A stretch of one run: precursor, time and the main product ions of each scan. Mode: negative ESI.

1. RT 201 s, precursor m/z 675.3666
-----
140.9744 = 100
193.9733 = 33
195.9706 = 33
461.2526 = 33
489.4806 = 33
616.2814 = 33
639.3980 = 33
675.3675 = 100
-----

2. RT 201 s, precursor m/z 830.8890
-----
241.0103 = 25
253.2132 = 25
281.2334 = 25
553.2531 = 25
577.2682 = 25
669.4103 = 25
756.4840 = 100
756.5303 = 25
786.5428 = 25
828.8654 = 50
-----

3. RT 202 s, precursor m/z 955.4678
-----
387.3126 = 5
637.2076 = 5
655.2457 = 10
655.2709 = 5
805.9312 = 5
805.9910 = 10
831.4767 = 10
831.5091 = 15
833.5119 = 26
834.5020 = 10
859.5287 = 5
890.5309 = 5
890.5812 = 5
891.3781 = 5
891.4746 = 66
891.5837 = 65
891.6256 = 10
892.4566 = 15
892.5154 = 10
892.5280 = 5
892.6077 = 10
895.4731 = 26
895.5025 = 5
896.4489 = 5
901.4539 = 5
917.4842 = 15
917.5140 = 5
919.4857 = 100
920.4915 = 15
920.5171 = 10
937.4208 = 5
937.4810 = 10
937.5197 = 10
-----

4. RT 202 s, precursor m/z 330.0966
-----
72.9425 = 100
89.9698 = 100
142.9768 = 50
-----

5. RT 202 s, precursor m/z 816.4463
-----
510.5657 = 33
659.4500 = 67
659.4716 = 67
705.4376 = 33
705.4600 = 33
728.5497 = 33
729.5059 = 67
729.5476 = 67
742.5239 = 33
746.4844 = 67
780.4779 = 33
792.3781 = 33
792.4136 = 33
792.4492 = 33
792.4690 = 33
792.4927 = 100
792.5442 = 33
793.4186 = 33
793.4741 = 33
793.5018 = 67
793.5255 = 33
816.4363 = 67
-----

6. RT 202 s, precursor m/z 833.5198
-----
833.5119 = 100
-----

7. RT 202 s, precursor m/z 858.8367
-----
833.5200 = 100
834.5020 = 10
-----

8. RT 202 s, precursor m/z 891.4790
-----
655.2385 = 4
833.4835 = 26
834.4980 = 4
858.5279 = 30
859.5245 = 100
891.4662 = 52
-----

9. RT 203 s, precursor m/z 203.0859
-----
43.0230 = 100
144.8615 = 50
-----

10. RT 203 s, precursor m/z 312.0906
-----
41.9969 = 33
46.9945 = 100
74.0230 = 67
88.0384 = 33
96.0454 = 33
98.0275 = 67
107.0490 = 100
116.0480 = 33
142.0661 = 33
142.0778 = 33
146.0444 = 33
159.0861 = 33
159.1003 = 33
160.0445 = 67
163.0377 = 33
197.0581 = 33
203.0781 = 67
257.9261 = 33
276.0945 = 33
-----

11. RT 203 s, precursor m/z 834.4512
-----
419.2548 = 18
437.2621 = 6
463.2257 = 6
571.2650 = 6
630.3315 = 8
747.4912 = 100
831.9150 = 6
-----

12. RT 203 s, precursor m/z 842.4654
-----
747.4759 = 9
834.5230 = 100
835.5178 = 6
-----

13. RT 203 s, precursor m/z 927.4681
-----
92.9259 = 4
747.4874 = 21
833.5328 = 8
834.5230 = 100
835.5178 = 23
835.5422 = 17
842.5551 = 4
842.5876 = 4
867.4364 = 8
888.6164 = 4
891.4543 = 21
891.5005 = 4
927.4714 = 12
-----

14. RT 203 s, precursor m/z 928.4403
-----
435.2488 = 15
747.4605 = 15
747.4989 = 15
834.4377 = 15
834.5352 = 100
834.5676 = 44
835.5056 = 15
835.5259 = 15
835.5665 = 15
869.3867 = 15
891.4376 = 29
891.4796 = 44
892.4573 = 44
892.5035 = 15
892.5749 = 15
893.4272 = 15
893.4819 = 15
925.6279 = 15
-----

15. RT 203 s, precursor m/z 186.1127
-----
125.1066 = 100
-----

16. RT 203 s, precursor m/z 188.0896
-----
143.0610 = 100
172.0600 = 100
-----

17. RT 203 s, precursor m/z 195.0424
-----
41.9960 = 100
95.0250 = 100
160.8419 = 100
-----

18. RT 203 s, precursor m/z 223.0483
-----
130.0854 = 67
130.0903 = 33
146.8674 = 33
202.1081 = 100
-----

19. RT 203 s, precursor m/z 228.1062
-----
41.9988 = 23
42.9981 = 12
56.9753 = 12
56.9816 = 23
57.9766 = 23
68.0183 = 12
74.0303 = 23
114.0375 = 100
114.0435 = 35
125.9977 = 12
127.0060 = 35
148.0294 = 35
184.1059 = 12
184.1193 = 23
228.1061 = 12
-----

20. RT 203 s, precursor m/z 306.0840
-----
114.0330 = 25
119.0476 = 25
120.9779 = 100
244.0587 = 50
262.0746 = 25
288.0682 = 75
-----

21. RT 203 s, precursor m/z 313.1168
-----
58.0258 = 33
74.0291 = 33
88.0424 = 67
102.0552 = 67
114.0495 = 33
116.0480 = 33
122.0591 = 33
146.0478 = 100
203.0781 = 33
213.0986 = 67
213.1088 = 33
215.0949 = 67
226.1135 = 33
231.1082 = 33
239.0664 = 33
242.1111 = 33
244.0609 = 33
251.1182 = 33
254.1063 = 33
258.9200 = 33
269.1368 = 100
275.0938 = 67
275.1077 = 67
285.1162 = 33
-----

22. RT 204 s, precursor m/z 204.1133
-----
74.0242 = 100
-----

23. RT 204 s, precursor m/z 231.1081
-----
41.9978 = 5
57.9766 = 5
59.0158 = 5
74.0254 = 100
87.0051 = 5
88.0384 = 16
100.0073 = 11
109.0368 = 5
111.0532 = 5
141.0996 = 5
143.0273 = 5
153.0999 = 5
159.0895 = 5
-----

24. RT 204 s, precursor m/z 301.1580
-----
70.9498 = 50
114.0329 = 100
128.0516 = 50
142.9718 = 50
213.0553 = 50
282.9586 = 50
-----

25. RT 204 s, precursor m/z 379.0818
-----
154.0332 = 50
232.0040 = 100
361.0547 = 50
-----

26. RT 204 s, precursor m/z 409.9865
-----
87.9698 = 33
125.9424 = 33
130.0870 = 100
136.0417 = 67
140.9778 = 67
142.9684 = 33
144.8682 = 33
193.9792 = 67
195.9726 = 67
197.9743 = 67
198.9482 = 33
374.1690 = 33
-----

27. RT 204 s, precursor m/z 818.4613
-----
92.9258 = 50
268.7979 = 50
498.9768 = 50
610.4802 = 50
731.5035 = 100
752.3275 = 50
764.3809 = 50
768.5277 = 50
782.4184 = 50
782.4734 = 100
-----

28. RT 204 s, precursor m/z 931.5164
-----
731.4998 = 18
731.5491 = 18
782.4931 = 36
818.4371 = 90
818.5014 = 18
819.4544 = 36
893.4518 = 18
895.4816 = 36
913.5516 = 18
931.5233 = 100
-----

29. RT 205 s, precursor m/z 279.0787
-----
43.0009 = 25
88.0371 = 100
102.0580 = 100
110.0235 = 25
116.0540 = 75
128.0437 = 25
130.0661 = 75
142.0626 = 25
146.0443 = 50
146.8690 = 50
158.0650 = 25
159.0895 = 50
203.0839 = 50
203.0959 = 25
224.9422 = 25
260.9065 = 25
-----

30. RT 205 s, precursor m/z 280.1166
-----
100.0747 = 100
116.0706 = 100
119.0521 = 100
128.0707 = 50
135.0438 = 50
144.8580 = 50
146.8656 = 50
146.8758 = 50
151.0241 = 50
-----

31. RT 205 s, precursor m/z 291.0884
-----
94.9249 = 100
100.0059 = 50
-----

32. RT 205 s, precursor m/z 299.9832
-----
78.9626 = 50
94.9208 = 50
113.0358 = 50
171.0458 = 50
212.0454 = 100
-----

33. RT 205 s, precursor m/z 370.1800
-----
111.0576 = 50
233.1633 = 50
292.1990 = 100
324.1897 = 100
-----

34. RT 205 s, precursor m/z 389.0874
-----
59.0115 = 100
79.9546 = 100
-----

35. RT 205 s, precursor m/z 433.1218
-----
140.9711 = 100
333.2616 = 100
-----

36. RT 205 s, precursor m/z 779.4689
-----
779.3557 = 8
779.4577 = 100
779.5087 = 15
-----

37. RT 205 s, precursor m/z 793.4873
-----
706.4755 = 18
779.4459 = 100
779.4969 = 35
780.4505 = 35
780.4819 = 18
793.4899 = 70
-----

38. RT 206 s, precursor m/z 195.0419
-----
82.0336 = 100
-----

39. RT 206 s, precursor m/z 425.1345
-----
74.0206 = 33
117.0280 = 33
155.0850 = 33
158.0246 = 33
174.0490 = 33
192.0332 = 33
195.9709 = 33
211.1198 = 33
229.1367 = 67
246.9761 = 33
255.1221 = 100
273.1142 = 33
289.0566 = 67
388.8882 = 33
-----

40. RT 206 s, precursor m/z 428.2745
-----
89.9712 = 50
140.9713 = 50
142.9653 = 50
193.9834 = 100
224.9488 = 50
226.2087 = 50
228.1062 = 50
229.1303 = 50
255.1087 = 50
398.2515 = 50
-----

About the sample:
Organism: Homo sapiens
MS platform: ABI Sciex 6600 TripleTOF
Strain: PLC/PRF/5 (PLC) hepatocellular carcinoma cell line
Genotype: circLARP2 knockout
Material: Cultured cells
Run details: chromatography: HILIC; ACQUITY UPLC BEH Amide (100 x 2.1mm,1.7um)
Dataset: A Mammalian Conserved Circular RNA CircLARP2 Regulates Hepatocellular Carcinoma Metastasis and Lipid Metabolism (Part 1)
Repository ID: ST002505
